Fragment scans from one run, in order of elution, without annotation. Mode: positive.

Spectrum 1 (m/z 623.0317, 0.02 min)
|Peak m/z|Int.|
|---|---|
|269.9388|4|
|287.9442|4|
|289.9411|7|
|290.9262|4|
|291.9369|4|
|329.9559|4|
|331.9529|12|
|333.9492|4|
|351.9567|9|
|353.9523|7|
|393.9707|26|
|395.9639|4|
|413.9780|17|
|414.9660|4|
|415.9712|18|
|455.9861|19|
|457.9816|10|
|475.9919|26|
|477.9875|39|
|478.9852|4|
|540.0060|100|
|541.0075|13|
|558.0162|35|
|559.0097|4|
|623.0308|90|

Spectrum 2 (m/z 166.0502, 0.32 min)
|Peak m/z|Int.|
|---|---|
|95.0445|13|
|96.0408|4|
|102.0475|5|
|103.0194|6|
|103.0485|68|
|106.0621|5|
|119.0407|4|
|120.0758|100|
|121.0792|10|

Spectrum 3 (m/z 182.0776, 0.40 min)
|Peak m/z|Int.|
|---|---|
|95.0422|23|
|107.0426|20|
|108.0486|7|
|110.0592|6|
|117.0520|5|
|118.9138|4|
|119.0433|76|
|119.0751|5|
|120.0485|8|
|123.0383|46|
|136.0715|100|
|137.0748|10|
|147.0390|8|

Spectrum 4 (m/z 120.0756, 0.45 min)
|Peak m/z|Int.|
|---|---|
|102.0388|14|
|103.0480|100|
|104.0523|8|
|120.0763|16|

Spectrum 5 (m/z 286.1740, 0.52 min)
|Peak m/z|Int.|
|---|---|
|114.0689|5|
|116.0651|100|
|120.0741|11|
|143.1081|19|
|152.0553|16|
|153.0277|5|
|176.0575|4|
|187.1043|47|
|188.1000|5|
|213.1198|6|
|240.1335|5|

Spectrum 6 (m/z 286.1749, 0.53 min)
|Peak m/z|Int.|
|---|---|
|116.0656|100|
|117.0660|12|
|120.0751|12|
|123.0524|6|
|134.1055|5|
|141.0969|6|
|143.1130|25|
|152.0511|15|
|156.0775|5|
|166.0925|5|
|173.0806|5|
|178.0913|6|
|187.0710|7|
|187.1041|33|
|188.1112|5|
|195.0861|8|
|225.1248|6|
|247.1080|5|
|252.0403|5|
|284.1421|5|

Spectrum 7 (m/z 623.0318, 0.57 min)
|Peak m/z|Int.|
|---|---|
|125.9889|5|
|287.9429|5|
|289.9417|6|
|290.9236|5|
|329.9549|4|
|331.9541|10|
|351.9625|6|
|353.9570|5|
|393.9709|24|
|395.9602|4|
|411.9788|4|
|413.9743|15|
|415.9694|12|
|455.9832|17|
|457.9858|6|
|475.9917|22|
|477.9893|34|
|478.9897|6|
|540.0043|98|
|541.0106|12|
|558.0176|33|
|559.0193|5|
|623.0321|100|

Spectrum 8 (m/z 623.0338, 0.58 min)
|Peak m/z|Int.|
|---|---|
|125.9870|6|
|289.9426|8|
|290.9231|5|
|291.9363|5|
|309.9495|5|
|329.9597|4|
|331.9536|14|
|333.9428|5|
|351.9576|9|
|353.9555|6|
|391.9769|5|
|393.9703|23|
|395.9666|5|
|413.9786|19|
|415.9737|16|
|455.9895|21|
|457.9845|9|
|475.9931|25|
|477.9916|40|
|478.9889|8|
|540.0058|100|
|541.0118|10|
|558.0153|36|
|623.0327|100|

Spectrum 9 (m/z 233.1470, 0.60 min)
|Peak m/z|Int.|
|---|---|
|109.0604|6|
|110.0218|5|
|125.0628|4|
|130.0635|18|
|132.0802|4|
|146.0556|11|
|157.0726|6|
|158.0579|53|
|159.0564|13|
|159.0863|6|
|160.0703|4|
|161.0367|5|
|187.0389|10|
|187.0840|100|
|187.1350|9|
|188.0854|9|

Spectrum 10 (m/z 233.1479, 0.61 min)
|Peak m/z|Int.|
|---|---|
|104.0442|5|
|110.0505|10|
|110.0669|10|
|130.0421|7|
|130.0597|21|
|131.0643|7|
|132.0862|8|
|142.0662|8|
|144.0762|9|
|157.0495|9|
|158.0575|81|
|159.0593|14|
|159.0868|6|
|160.0609|6|
|178.0813|5|
|187.0841|100|
|188.0816|19|
|189.0908|5|
|223.0191|5|

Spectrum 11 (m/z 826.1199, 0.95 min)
|Peak m/z|Int.|
|---|---|
|146.0584|10|
|188.0678|59|
|203.0473|6|
|205.0987|24|
|539.9999|6|
|621.8583|7|
|622.0300|100|
|623.0298|16|

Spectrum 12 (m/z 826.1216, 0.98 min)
|Peak m/z|Int.|
|---|---|
|188.0665|57|
|189.0633|7|
|205.0951|18|
|622.0281|100|
|622.9574|7|
|623.0323|10|

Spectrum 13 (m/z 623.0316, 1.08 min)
|Peak m/z|Int.|
|---|---|
|125.9866|6|
|269.9343|5|
|287.9453|7|
|289.9392|10|
|290.9227|5|
|291.9399|5|
|309.9535|4|
|329.9591|4|
|331.9545|10|
|333.9490|6|
|351.9595|10|
|353.9544|5|
|373.9673|4|
|393.9678|28|
|395.9686|4|
|413.9771|16|
|415.9722|19|
|416.9558|5|
|455.9898|18|
|457.9835|7|
|475.9932|25|
|477.9252|6|
|477.9902|40|
|478.9955|4|
|540.0073|100|
|541.0113|14|
|558.0159|34|
|623.0322|91|

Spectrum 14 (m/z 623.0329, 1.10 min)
|Peak m/z|Int.|
|---|---|
|125.9861|4|
|247.9352|4|
|267.9404|4|
|287.9448|5|
|289.9431|7|
|290.9234|5|
|291.9405|6|
|331.9518|14|
|333.9484|5|
|351.9603|10|
|353.9560|7|
|393.9705|24|
|395.9657|5|
|411.9815|5|
|413.9785|18|
|415.9730|17|
|455.9866|20|
|457.9829|8|
|475.9941|25|
|477.9881|44|
|478.9815|4|
|540.0054|100|
|541.0101|11|
|558.0149|34|
|559.0228|5|
|623.0321|94|

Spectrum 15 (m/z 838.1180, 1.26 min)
|Peak m/z|Int.|
|---|---|
|144.0771|33|
|217.0967|27|
|218.0986|4|
|621.8970|6|
|622.0285|100|
|623.0023|8|
|623.0290|10|

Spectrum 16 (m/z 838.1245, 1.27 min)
|Peak m/z|Int.|
|---|---|
|144.0764|29|
|217.0922|22|
|218.0951|5|
|621.9482|10|
|622.0299|100|
|623.0227|17|
|624.0485|4|

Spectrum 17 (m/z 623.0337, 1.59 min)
|Peak m/z|Int.|
|---|---|
|125.9860|5|
|269.9318|6|
|274.9312|5|
|287.9520|4|
|289.9434|7|
|290.9241|5|
|291.9386|5|
|329.9605|5|
|331.9534|15|
|333.9466|5|
|351.9601|11|
|352.9434|4|
|353.9528|6|
|373.9659|5|
|393.9716|26|
|395.9605|5|
|413.9750|17|
|415.9732|17|
|416.9626|5|
|455.9873|21|
|457.9840|6|
|475.9939|24|
|477.9908|42|
|478.9888|5|
|540.0063|100|
|541.0094|12|
|558.0195|37|
|623.0302|77|

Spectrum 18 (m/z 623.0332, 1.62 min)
|Peak m/z|Int.|
|---|---|
|287.9472|6|
|289.9437|7|
|329.9583|6|
|331.9531|13|
|333.9484|5|
|351.9578|11|
|353.9557|6|
|373.9674|4|
|393.9679|23|
|395.9655|4|
|413.9746|13|
|415.9721|15|
|416.9631|5|
|455.9865|17|
|457.9880|6|
|475.9962|26|
|477.9891|32|
|478.9844|6|
|540.0060|100|
|541.0074|13|
|558.0157|32|
|559.0225|4|
|623.0316|93|

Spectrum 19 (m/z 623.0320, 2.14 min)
|Peak m/z|Int.|
|---|---|
|287.9450|4|
|289.9407|9|
|290.9225|4|
|291.9382|6|
|331.9557|13|
|333.9473|5|
|351.9607|7|
|353.9547|7|
|354.9447|4|
|373.9602|7|
|393.9690|24|
|395.9636|5|
|411.9793|4|
|413.9775|16|
|415.9687|15|
|455.9828|23|
|457.9864|8|
|475.9938|20|
|477.9887|38|
|478.9817|5|
|540.0079|100|
|541.0049|12|
|558.0165|30|
|559.0189|6|
|623.0325|97|

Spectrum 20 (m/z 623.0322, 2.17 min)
|Peak m/z|Int.|
|---|---|
|204.9731|6|
|245.9374|4|
|269.9326|5|
|289.9398|12|
|290.9281|5|
|291.9377|4|
|311.9395|4|
|329.9523|5|
|331.9538|14|
|333.9494|6|
|349.9605|4|
|351.9605|10|
|353.9526|6|
|373.9622|5|
|393.9708|22|
|395.9658|5|
|413.9741|18|
|415.9730|18|
|455.9846|20|
|457.9869|7|
|475.9936|23|
|477.9880|44|
|478.9828|6|
|540.0056|100|
|541.0049|12|
|558.0190|40|
|559.0248|4|
|623.0311|95|

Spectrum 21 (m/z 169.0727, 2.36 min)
|Peak m/z|Int.|
|---|---|
|115.0286|5|
|115.0480|28|
|142.0569|7|
|169.0721|100|

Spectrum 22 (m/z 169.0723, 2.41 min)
|Peak m/z|Int.|
|---|---|
|115.0491|20|
|142.0617|5|
|143.0574|2|
|167.0573|4|
|169.0731|100|

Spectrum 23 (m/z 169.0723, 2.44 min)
|Peak m/z|Int.|
|---|---|
|114.0385|1|
|115.0492|16|
|138.9829|2|
|140.0251|2|
|140.0474|2|
|141.0481|2|
|142.0566|4|
|169.0727|100|

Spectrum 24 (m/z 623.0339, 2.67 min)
|Peak m/z|Int.|
|---|---|
|269.9324|4|
|287.9461|8|
|289.9416|5|
|290.9241|5|
|331.9532|12|
|351.9565|10|
|352.9429|6|
|371.9675|5|
|393.9696|24|
|413.9792|18|
|415.9698|17|
|455.9857|20|
|457.9885|6|
|475.9893|22|
|477.9885|38|
|478.9825|7|
|540.0060|100|
|541.0044|12|
|558.0159|40|
|623.0323|99|

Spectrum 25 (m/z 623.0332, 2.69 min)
|Peak m/z|Int.|
|---|---|
|125.9877|5|
|269.9349|4|
|287.9409|4|
|289.9441|7|
|290.9278|6|
|291.9349|5|
|309.9496|4|
|311.9471|5|
|329.9593|5|
|331.9532|13|
|351.9590|9|
|353.9547|4|
|373.9643|5|
|393.9706|30|
|413.9760|19|
|415.9694|14|
|455.9886|21|
|457.9799|7|
|475.9917|22|
|477.9908|38|
|478.9878|5|
|540.0086|100|
|541.0125|13|
|558.0132|30|
|559.0068|6|
|623.0326|89|

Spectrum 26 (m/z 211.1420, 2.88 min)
|Peak m/z|Int.|
|---|---|
|98.0544|11|
|100.1068|6|
|102.9671|5|
|110.0531|11|
|114.0869|19|
|138.1232|30|
|139.1272|8|
|140.0513|11|
|154.0700|18|
|167.0584|6|
|169.0640|6|
|183.0925|7|
|183.1407|8|
|184.1319|6|
|185.0610|12|
|194.0511|5|
|194.1118|14|
|195.0897|18|
|211.1402|100|

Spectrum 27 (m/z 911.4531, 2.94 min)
|Peak m/z|Int.|
|---|---|
|126.0533|4|
|195.1070|10|
|247.1464|11|
|374.1539|7|
|441.2519|8|
|471.2089|39|
|472.2149|7|
|550.2497|4|
|568.2552|29|
|569.2661|12|
|665.2173|13|
|665.3111|100|
|666.3190|40|
|667.3242|9|
|911.4617|8|

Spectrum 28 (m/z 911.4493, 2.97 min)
|Peak m/z|Int.|
|---|---|
|126.0490|5|
|247.1456|8|
|374.1516|6|
|471.2091|35|
|472.2185|10|
|568.2643|25|
|569.2582|9|
|665.3166|100|
|666.3214|33|
|667.3121|6|
|911.4526|6|

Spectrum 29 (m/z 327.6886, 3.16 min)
|Peak m/z|Int.|
|---|---|
|98.0536|19|
|116.0657|17|
|120.0752|58|
|126.0517|22|
|141.0992|13|
|152.0564|51|
|153.0648|65|
|162.0851|13|
|167.1157|24|
|175.0159|14|
|185.0660|22|
|199.1719|18|
|213.0632|13|
|213.1191|31|
|219.1053|18|
|219.1509|43|
|221.0847|13|
|224.0837|16|
|228.0786|23|
|229.0906|19|
|233.0337|100|
|242.8534|15|
|247.1490|20|
|251.0211|28|
|251.0488|51|
|257.9747|13|
|309.1399|17|
|310.1740|31|

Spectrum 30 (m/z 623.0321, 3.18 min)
|Peak m/z|Int.|
|---|---|
|125.9851|4|
|204.9706|6|
|269.9414|6|
|274.9263|4|
|287.9488|5|
|289.9424|7|
|290.9274|8|
|291.9397|4|
|329.9598|4|
|331.9525|14|
|333.9517|6|
|351.9568|10|
|352.9382|5|
|353.9568|6|
|393.9688|27|
|395.9672|5|
|413.9756|19|
|415.9691|18|
|455.9864|25|
|457.9828|9|
|475.9953|27|
|477.9888|41|
|478.9949|4|
|540.0056|94|
|541.0086|10|
|558.0163|39|
|559.0219|6|
|623.0314|100|

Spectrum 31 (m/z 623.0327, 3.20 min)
|Peak m/z|Int.|
|---|---|
|125.9871|5|
|204.9702|4|
|248.9741|4|
|269.9390|5|
|289.9390|9|
|291.9337|4|
|292.9249|4|
|329.9564|6|
|331.9508|13|
|333.9476|6|
|351.9605|11|
|352.9390|6|
|353.9462|6|
|373.9604|5|
|391.9707|5|
|393.9687|29|
|395.9690|5|
|413.9784|17|
|415.9734|18|
|455.9868|19|
|457.9850|9|
|475.9897|24|
|477.9893|42|
|478.9727|5|
|540.0060|100|
|541.0107|14|
|558.0165|38|
|623.0324|95|

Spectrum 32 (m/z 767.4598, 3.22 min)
|Peak m/z|Int.|
|---|---|
|147.0718|7|
|199.1774|5|
|227.1801|5|
|280.1732|4|
|282.1347|5|
|395.2234|10|
|396.2308|5|
|413.2405|5|
|444.2367|12|
|541.2048|5|
|541.2993|100|
|542.2908|27|
|543.2816|6|
|543.3103|4|

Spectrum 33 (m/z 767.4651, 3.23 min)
|Peak m/z|Int.|
|---|---|
|126.0503|6|
|147.0733|8|
|167.0807|7|
|195.1115|6|
|227.1779|7|
|260.1598|8|
|280.1581|5|
|282.1409|4|
|298.1802|5|
|377.2170|5|
|395.2302|10|
|396.2284|10|
|444.2378|7|
|541.1874|6|
|541.2967|100|
|542.2156|6|
|542.3046|34|
|543.2990|6|

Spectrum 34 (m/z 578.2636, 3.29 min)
|Peak m/z|Int.|
|---|---|
|119.0393|5|
|120.0757|23|
|138.9993|4|
|182.0396|5|
|183.1437|13|
|185.0893|26|
|196.0740|5|
|207.1082|72|
|213.0631|5|
|213.0881|18|
|229.0802|6|
|229.1539|100|
|230.1500|12|
|235.0976|15|
|239.1217|5|
|245.1000|6|
|263.0886|6|
|264.0978|4|
|267.1356|4|
|299.0856|5|
|302.1460|4|
|309.1336|7|
|344.1627|8|
|345.1971|4|
|350.1318|7|
|456.2833|5|
|471.0087|4|
|474.2099|5|

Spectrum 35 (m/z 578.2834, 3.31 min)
|Peak m/z|Int.|
|---|---|
|116.0637|7|
|120.0721|8|
|144.0782|7|
|155.0809|9|
|167.0814|9|
|183.1483|10|
|185.0861|23|
|196.0256|5|
|198.1051|5|
|203.1087|5|
|207.1096|66|
|208.1127|17|
|213.0866|24|
|213.1167|5|
|218.0906|5|
|229.1022|13|
|229.1513|100|
|230.1476|10|
|235.1040|15|
|263.0954|8|
|267.1362|6|
|309.1471|6|
|315.1718|5|
|344.1842|11|
|350.1355|10|
|380.0883|5|
|434.1556|5|
|456.2486|5|

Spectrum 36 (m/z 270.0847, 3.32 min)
|Peak m/z|Int.|
|---|---|
|114.0908|4|
|140.0476|5|
|167.0583|20|
|185.0673|100|
|186.0712|10|
|189.0777|5|
|213.0615|12|

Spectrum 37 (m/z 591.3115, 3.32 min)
|Peak m/z|Int.|
|---|---|
|118.0589|4|
|120.0757|5|
|126.0176|6|
|132.0749|4|
|147.0783|5|
|189.1540|4|
|213.1208|6|
|251.0794|4|
|265.0819|5|
|345.0743|4|
|464.2487|5|
|464.2823|7|
|466.2949|49|
|467.2393|9|
|467.2970|33|
|489.2097|4|
|508.2407|4|
|557.2369|4|
|573.3063|4|
|591.3083|100|

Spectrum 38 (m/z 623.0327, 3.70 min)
|Peak m/z|Int.|
|---|---|
|269.9383|5|
|287.9437|5|
|289.9399|7|
|291.9358|7|
|329.9572|5|
|331.9536|10|
|333.9463|5|
|351.9570|8|
|352.9433|5|
|353.9547|4|
|393.9692|26|
|413.9727|11|
|415.9699|14|
|455.9876|24|
|457.9883|7|
|475.9924|25|
|477.9890|38|
|478.9883|6|
|540.0071|100|
|541.0087|11|
|558.0184|33|
|623.0300|93|

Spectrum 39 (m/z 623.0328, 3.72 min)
|Peak m/z|Int.|
|---|---|
|125.9841|4|
|247.9328|4|
|269.9317|5|
|274.9300|5|
|287.9445|6|
|289.9430|7|
|291.9346|6|
|292.9270|5|
|309.9546|5|
|329.9582|6|
|331.9537|16|
|351.9585|13|
|353.9570|5|
|371.9620|4|
|393.9690|23|
|413.9724|19|
|415.9696|13|
|455.9853|22|
|457.9782|7|
|475.9927|22|
|477.9891|39|
|478.9829|6|
|540.0062|100|
|541.0134|17|
|558.0169|33|
|623.0327|89|

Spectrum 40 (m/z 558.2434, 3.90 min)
|Peak m/z|Int.|
|---|---|
|112.0811|5|
|180.1078|4|
|182.1019|4|
|185.0926|4|
|185.1548|4|
|186.0970|5|
|205.0712|4|
|223.0635|8|
|225.9973|4|
|229.1267|4|
|238.1808|4|
|252.1628|5|
|282.0897|5|
|299.0465|4|
|314.1860|4|
|352.2612|4|
|498.2024|4|
|537.2150|5|
|540.2275|8|
|541.7039|4|
|556.2144|10|
|558.2469|100|

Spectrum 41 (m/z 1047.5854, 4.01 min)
|Peak m/z|Int.|
|---|---|
|208.0580|12|
|335.2341|52|
|336.2403|12|
|337.2493|11|
|353.2470|12|
|378.1772|6|
|460.2513|100|
|461.2541|29|
|462.1873|7|
|462.2635|47|
|463.2602|13|
|464.2634|9|
|478.2592|67|
|479.2592|24|
|480.2641|12|
|496.1860|7|
|496.2691|44|
|497.2718|15|
|498.2797|15|
|499.2987|6|
|514.2845|81|
|515.2851|24|
|516.2914|15|
|517.2986|6|
|532.2943|83|
|533.2959|22|
|534.3026|5|
|536.2560|5|

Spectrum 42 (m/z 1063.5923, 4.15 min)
|Peak m/z|Int.|
|---|---|
|250.0577|4|
|335.2464|12|
|411.2574|5|
|429.2601|5|
|460.2459|22|
|461.2599|9|
|478.2589|27|
|479.2662|14|
|496.2717|14|
|497.2155|4|
|497.2787|10|
|514.2802|36|
|515.2942|13|
|516.3107|5|
|518.2530|8|
|532.1757|4|
|532.2939|100|
|533.2896|16|
|534.2584|7|
|534.3073|6|
|536.2703|20|
|537.2668|8|
|554.2814|32|
|555.2197|4|
|555.2522|4|
|555.2866|5|
|556.2405|5|
|576.2459|6|

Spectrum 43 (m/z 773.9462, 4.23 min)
|Peak m/z|Int.|
|---|---|
|208.0614|22|
|337.2505|25|
|338.2532|6|
|462.2659|100|
|463.2691|30|
|464.2680|10|
|480.2769|16|
|481.2802|5|
|498.2869|24|
|499.2913|7|
|516.2979|41|
|517.3017|13|
|518.2982|4|

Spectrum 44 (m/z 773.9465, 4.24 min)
|Peak m/z|Int.|
|---|---|
|208.0616|23|
|337.2507|27|
|338.2540|6|
|462.2660|100|
|463.2685|30|
|464.2675|9|
|480.2770|17|
|481.2770|5|
|498.2878|23|
|499.2903|7|
|516.2982|39|
|517.3013|13|

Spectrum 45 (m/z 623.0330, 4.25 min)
|Peak m/z|Int.|
|---|---|
|269.9345|5|
|287.9476|5|
|289.9428|7|
|290.9260|5|
|291.9359|4|
|311.9483|5|
|331.9499|13|
|333.9510|4|
|351.9609|7|
|353.9523|5|
|373.9636|5|
|393.9693|24|
|413.9751|16|
|415.9704|13|
|455.9868|19|
|457.9818|6|
|475.9917|21|
|477.9880|40|
|478.9804|5|
|540.0059|100|
|541.0086|13|
|558.0153|37|
|559.0173|5|
|623.0302|96|

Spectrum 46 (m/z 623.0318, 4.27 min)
|Peak m/z|Int.|
|---|---|
|287.9449|4|
|289.9445|8|
|290.9269|4|
|291.9368|4|
|331.9518|15|
|351.9567|8|
|353.9526|5|
|373.9606|4|
|393.9694|21|
|413.9731|13|
|415.9709|13|
|455.9872|19|
|457.9881|6|
|475.9934|22|
|477.9898|36|
|478.9870|5|
|540.0070|100|
|541.0079|11|
|558.0184|31|
|623.0318|89|

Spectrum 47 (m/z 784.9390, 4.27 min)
|Peak m/z|Int.|
|---|---|
|147.9989|6|
|208.0611|18|
|337.2528|23|
|338.2569|5|
|413.2638|13|
|431.2738|9|
|462.2671|100|
|463.2675|28|
|464.2644|7|
|480.2759|15|
|481.2757|4|
|498.2882|20|
|499.2898|7|
|502.2580|8|
|516.2979|35|
|517.2994|13|
|520.2682|16|
|521.2711|5|
|538.2798|97|
|539.2855|28|
|540.2796|10|

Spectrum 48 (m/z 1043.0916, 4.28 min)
|Peak m/z|Int.|
|---|---|
|337.2502|4|
|462.2661|39|
|463.2708|10|
|480.2762|12|
|481.2825|4|
|498.2884|25|
|499.2956|11|
|516.2988|72|
|517.3036|19|
|518.3021|6|
|520.2736|8|
|538.2828|100|
|539.2813|30|
|540.2836|10|
|1031.5973|19|
|1032.5952|13|
|1033.6031|7|

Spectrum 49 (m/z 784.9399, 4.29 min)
|Peak m/z|Int.|
|---|---|
|147.9993|7|
|208.0622|19|
|337.2512|24|
|338.2552|7|
|413.2639|11|
|431.2733|8|
|462.2661|94|
|463.2712|27|
|464.2704|6|
|480.2771|15|
|481.2821|4|
|484.2532|5|
|498.2919|19|
|499.2915|5|
|502.2652|9|
|516.2983|36|
|517.2988|12|
|520.2694|19|
|521.2716|6|
|538.2793|100|
|539.2839|33|
|540.2821|12|

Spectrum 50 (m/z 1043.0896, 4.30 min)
|Peak m/z|Int.|
|---|---|
|462.2643|33|
|463.2712|11|
|480.2761|11|
|481.2813|5|
|498.2897|21|
|499.2894|6|
|516.2974|61|
|517.3021|16|
|518.3002|6|
|520.2648|6|
|538.2808|100|
|539.2849|31|
|540.2819|10|
|1031.5980|21|
|1032.5973|14|
|1033.5890|6|

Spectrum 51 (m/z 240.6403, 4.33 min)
|Peak m/z|Int.|
|---|---|
|95.0561|7|
|95.0791|7|
|105.0494|9|
|107.0823|13|
|108.0088|16|
|109.0869|11|
|119.0796|7|
|121.0983|7|
|126.0153|100|
|128.0134|7|
|131.0803|6|
|133.0995|7|
|134.1050|7|
|145.0923|19|
|147.1092|17|
|159.1132|17|
|160.1192|9|
|161.1305|19|
|169.1052|7|
|172.1281|10|
|173.1294|13|
|186.1186|6|
|186.1363|6|
|187.1062|9|
|187.1488|9|
|199.1445|19|
|208.0638|6|
|211.1481|10|

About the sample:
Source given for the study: animalia
Acquired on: maXis
Preparation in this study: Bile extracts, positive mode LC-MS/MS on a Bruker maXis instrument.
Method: positive mode LC-MS/MS, maXis
Material: bile
Data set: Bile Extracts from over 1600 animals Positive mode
